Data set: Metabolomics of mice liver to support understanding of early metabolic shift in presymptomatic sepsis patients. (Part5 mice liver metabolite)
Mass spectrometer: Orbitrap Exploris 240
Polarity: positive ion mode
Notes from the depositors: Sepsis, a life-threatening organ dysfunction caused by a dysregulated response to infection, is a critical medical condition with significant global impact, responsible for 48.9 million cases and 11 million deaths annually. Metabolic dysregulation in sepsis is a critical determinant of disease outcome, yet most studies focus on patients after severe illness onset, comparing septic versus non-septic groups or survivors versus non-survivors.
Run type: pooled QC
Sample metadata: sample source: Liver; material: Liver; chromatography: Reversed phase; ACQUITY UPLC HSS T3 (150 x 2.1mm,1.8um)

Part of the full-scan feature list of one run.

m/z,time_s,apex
734.533,442,1.3e6
783.566,442,1.2e6
839.240,442,8.8e5
903.882,443,7.6e5
769.605,443,3.6e5
183.138,444,1.1e6
781.923,444,5.4e5
885.053,444,1.3e6
688.822,444,1.3e6
225.043,444,1.3e6
758.917,444,8.1e5
788.682,444,7.3e5
688.599,444,6.6e5
805.188,446,1.2e6
919.930,446,8.6e5
796.486,448,1.0e6
203.086,448,9.8e5
309.227,448,9.5e5
925.888,448,7.9e5
826.616,449,1.2e6
826.933,449,1.1e6
964.329,449,7.7e5
642.364,450,1.3e6
857.376,450,9.5e5
212.164,454,1.2e6
882.160,454,5.2e5
236.072,454,9.3e5
158.027,454,9.2e5
268.188,455,7.3e5
109.065,455,5.2e5
83.085,455,4.1e5
209.154,455,2.8e5
347.170,456,1.1e6
159.065,456,9.0e5
167.107,456,2.9e5
203.128,457,1.4e6
225.110,457,5.8e5
238.179,457,5.0e5
185.117,457,4.8e5
483.304,458,7.8e5
381.254,459,1.2e6
820.656,459,7.4e5
549.343,459,5.6e5
683.880,460,1.4e6
820.453,460,1.4e6
223.133,460,1.2e6
683.212,460,1.1e6
205.143,460,1.0e6
205.122,460,6.8e5
381.298,460,2.8e5
104.963,460,2.5e5
257.222,460,1.3e6
337.116,460,7.7e5
315.134,460,6.0e5
241.141,460,5.4e5
186.149,460,5.3e5
169.122,460,3.0e5
163.977,461,9.8e5
163.075,461,7.7e5
384.296,461,5.1e5
367.269,461,4.2e5
201.148,461,2.8e5
353.267,461,2.4e5
217.122,464,1.1e6
273.110,464,7.0e5
200.164,464,4.6e5
299.062,464,1.4e6
495.224,464,1.1e6
199.180,465,3.8e5
246.222,465,3.7e5
177.055,466,1.1e6
242.211,466,1.0e6
227.212,466,8.1e5
95.085,466,6.0e5
249.148,466,5.4e5
151.148,466,3.3e5
109.101,466,1.1e6
235.133,466,3.7e5
123.080,467,2.5e5
241.178,468,6.3e5
255.158,468,4.5e5
195.138,468,4.4e5
155.107,468,5.7e5
203.128,468,2.3e5
346.222,469,7.9e5
219.138,469,4.4e5
304.894,469,4.4e5
237.079,470,9.5e5
267.195,470,2.8e5
167.107,470,2.2e5
215.164,470,4.6e5
183.138,470,3.1e5
201.148,470,2.9e5
259.190,470,1.7e5
265.104,471,9.5e5
170.154,471,7.9e5
237.157,471,6.8e5
308.170,471,6.7e5
237.147,471,4.5e5
784.585,471,4.4e5
81.070,472,4.8e5
102.091,472,3.6e5
100.076,472,2.8e5
185.154,472,2.5e5
226.951,472,2.1e5
153.127,472,1.6e5
174.992,473,1.4e6
348.990,473,6.8e5
350.987,473,6.6e5
254.994,473,5.5e5
98.984,473,4.9e5
176.989,473,4.9e5
534.255,474,8.5e5
392.228,474,4.6e5
244.206,474,4.1e5
308.185,475,3.8e5
223.117,475,1.7e5
197.154,476,2.9e5
210.185,476,2.5e5
179.143,476,1.7e5
202.180,476,7.0e5
266.139,476,4.3e5
169.086,476,1.6e5
141.091,476,1.4e5
620.291,477,8.4e5
242.211,477,4.6e5
269.174,477,1.8e5
361.327,478,7.1e5
340.348,478,3.1e5
225.149,478,1.4e6
396.274,478,2.8e5
163.075,478,2.3e5
139.148,479,1.2e6
81.070,479,1.2e6
179.107,479,6.8e5
309.204,479,5.8e5
97.101,479,5.4e5
177.127,479,4.6e5
277.179,479,3.9e5
135.080,479,3.3e5
187.148,479,3.2e5
205.159,479,2.8e5
313.077,479,1.9e5
249.185,479,6.8e5
427.317,479,3.2e5
217.143,479,2.0e5
371.315,479,1.4e5
193.159,479,1.3e5
213.149,480,2.7e5
213.185,480,1.9e5
225.196,481,1.3e6
209.154,481,1.3e6
228.269,481,7.8e5
376.298,481,5.7e5
285.206,481,4.0e5
307.188,481,3.0e5
369.384,481,2.7e5
301.141,481,1.2e5
339.214,481,2.5e5
295.190,482,4.7e5
318.281,482,4.1e5
299.062,482,4.0e5
446.238,482,3.8e5
267.195,482,2.9e5
297.242,482,2.7e5
279.232,482,2.2e5
118.979,482,1.8e5
249.148,482,1.6e5
359.316,483,4.3e5
198.185,483,4.2e5
288.290,483,8.3e5
381.298,483,7.8e5
191.179,483,2.2e5
196.170,483,1.9e5
227.201,484,7.4e5
258.206,484,3.2e5
384.275,484,3.1e5
169.122,484,1.3e5
446.254,485,6.7e5
119.086,485,6.7e5
437.194,485,6.4e5
173.154,485,4.3e5
319.175,485,4.0e5
460.270,485,4.0e5
184.170,485,3.6e5
271.188,485,3.3e5
223.169,485,2.8e5
808.585,485,2.3e5
281.138,485,2.3e5
217.106,485,2.0e5
219.138,485,7.9e5
616.177,485,7.7e5
341.305,485,2.3e5
226.141,485,1.5e5
215.164,485,1.5e5
117.091,485,1.2e5
254.211,486,4.7e5
620.364,486,3.8e5
785.588,486,1.7e5
173.078,486,1.4e5
230.248,487,8.0e5
214.253,487,4.6e5
193.159,487,2.0e5
382.301,487,1.8e5
331.217,487,3.3e5
283.188,487,3.1e5
217.122,487,3.0e5
225.128,487,2.6e5
225.185,487,1.3e5
146.081,487,1.2e5
189.112,488,7.6e5
129.055,488,7.2e5
143.070,488,4.5e5
253.180,488,4.2e5
111.044,488,2.7e5
283.175,488,1.4e5
226.217,488,1.3e5
151.112,488,1.2e5
249.146,489,8.2e5
706.328,489,4.5e5
200.237,489,3.2e5
135.117,489,3.2e5
149.132,489,2.5e5
377.301,489,1.9e5
281.247,489,1.4e5
310.310,489,1.4e5
115.075,489,1.3e5
301.141,489,1.2e5
221.117,489,1.2e6
278.209,489,1.2e6
277.180,489,1.0e6
310.235,489,8.0e5
177.127,489,3.7e5
294.206,489,3.3e5
153.127,489,3.2e5
219.174,489,2.9e5
253.141,489,2.8e5
149.060,489,2.5e5
237.185,489,2.3e5
239.200,489,2.0e5
153.091,489,1.4e5
290.269,490,1.1e6
135.080,490,5.4e5
149.096,490,2.4e5
221.190,490,1.7e5
388.254,490,1.3e5
127.956,490,1.2e5
297.204,491,5.9e5
387.193,491,3.9e5
182.009,491,1.9e5
85.065,491,1.4e5
113.096,491,1.2e5
311.128,493,5.3e5
252.172,493,4.0e5
217.162,493,2.2e5
219.138,493,2.0e5
347.125,493,1.2e6
223.075,493,2.7e5
451.353,493,2.7e5
356.186,493,2.5e5
363.099,493,1.8e5
230.248,494,5.0e5
203.081,494,1.4e5
177.055,495,6.2e5
251.128,495,3.9e5
163.039,495,3.9e5
129.127,495,3.3e5
87.077,495,2.5e5
237.079,495,2.4e5
217.143,495,2.1e5
239.162,495,9.0e5
623.890,495,8.8e5
667.414,495,7.3e5
263.081,495,4.7e5
602.378,495,3.3e5
200.173,495,1.4e5
601.876,496,9.8e5
111.117,496,8.4e5
304.300,496,7.3e5
229.143,496,6.8e5
342.170,496,2.5e5
343.209,496,2.3e5
141.102,496,1.8e5
88.112,496,1.3e5
315.093,497,1.2e6
469.296,497,1.0e6
337.075,497,1.0e6
332.120,497,7.4e5
224.062,497,7.3e5
299.062,497,7.1e5
225.061,497,5.8e5
298.082,497,5.0e5
299.078,497,3.7e5
833.507,497,2.6e5
428.891,497,2.5e5
452.870,497,2.3e5
454.867,497,1.5e5
447.283,497,7.0e5
430.888,497,5.6e5
744.453,497,5.4e5
288.253,497,5.0e5
788.479,497,4.8e5
432.885,497,3.9e5
267.925,497,2.1e5
243.195,497,2.0e5
278.888,497,1.5e5
268.227,498,6.5e5
700.427,498,4.9e5
656.401,498,4.7e5
612.374,498,3.6e5
290.209,498,2.4e5
116.107,498,1.4e5
337.271,499,3.7e5
325.201,499,5.1e5
185.154,499,4.7e5
711.440,499,2.7e5
645.401,500,1.3e6
667.414,500,9.1e5
689.427,500,4.3e5
167.143,500,3.5e5
279.196,500,2.1e5
267.157,500,1.8e5
149.132,500,1.7e5
723.684,500,1.5e5
249.183,501,1.1e6
191.179,501,1.0e6
209.190,501,1.0e6
135.117,501,4.9e5
153.127,501,3.0e5
121.101,501,1.8e5
244.227,501,1.6e5
97.065,501,1.3e5
128.071,501,1.2e5
310.201,501,6.3e5
315.157,501,3.3e5
183.174,501,1.6e5
107.085,501,1.5e5
294.206,502,1.1e6
876.532,502,7.7e5
221.117,502,5.1e5
920.558,502,4.5e5
272.258,502,3.6e5
964.584,502,3.0e5
174.128,502,1.9e5
183.078,502,1.2e5
425.270,503,1.4e6
832.506,503,1.1e6
175.096,503,7.5e5
403.257,503,5.9e5
211.169,503,5.1e5
101.023,503,4.6e5
119.034,503,4.5e5
307.248,503,2.7e5
115.039,503,2.7e5
157.086,503,2.5e5
269.173,503,2.8e5
460.781,503,1.8e5
568.348,504,1.2e6
524.322,504,8.5e5
480.296,504,5.4e5
485.811,504,5.0e5
436.269,504,4.1e5
367.257,505,4.3e5
173.078,505,1.4e5
288.922,505,1.3e5
330.227,506,3.2e5
86.060,506,2.8e5
216.196,506,1.6e5
298.877,506,1.3e5
183.102,506,5.2e5
205.159,506,4.7e5
256.191,506,4.3e5
135.080,506,2.5e5
165.091,506,2.4e5
296.222,506,2.1e5
121.065,506,1.2e5
310.201,507,8.1e5
368.301,507,4.2e5
265.180,507,2.5e5
198.185,508,3.6e5
301.248,508,6.5e5
289.194,508,2.6e5
683.294,508,1.8e5
291.195,509,1.1e6
331.188,509,7.8e5
165.055,509,3.9e5
253.143,509,3.0e5
197.081,509,2.9e5
307.248,509,2.1e5
365.278,510,7.2e5
293.174,510,1.7e5
240.232,510,3.3e5
186.185,510,3.2e5
279.195,510,1.3e5
280.248,511,8.5e5
263.222,511,5.0e5
221.117,512,1.1e6
238.144,512,6.4e5
294.206,512,4.0e5
320.243,512,3.4e5
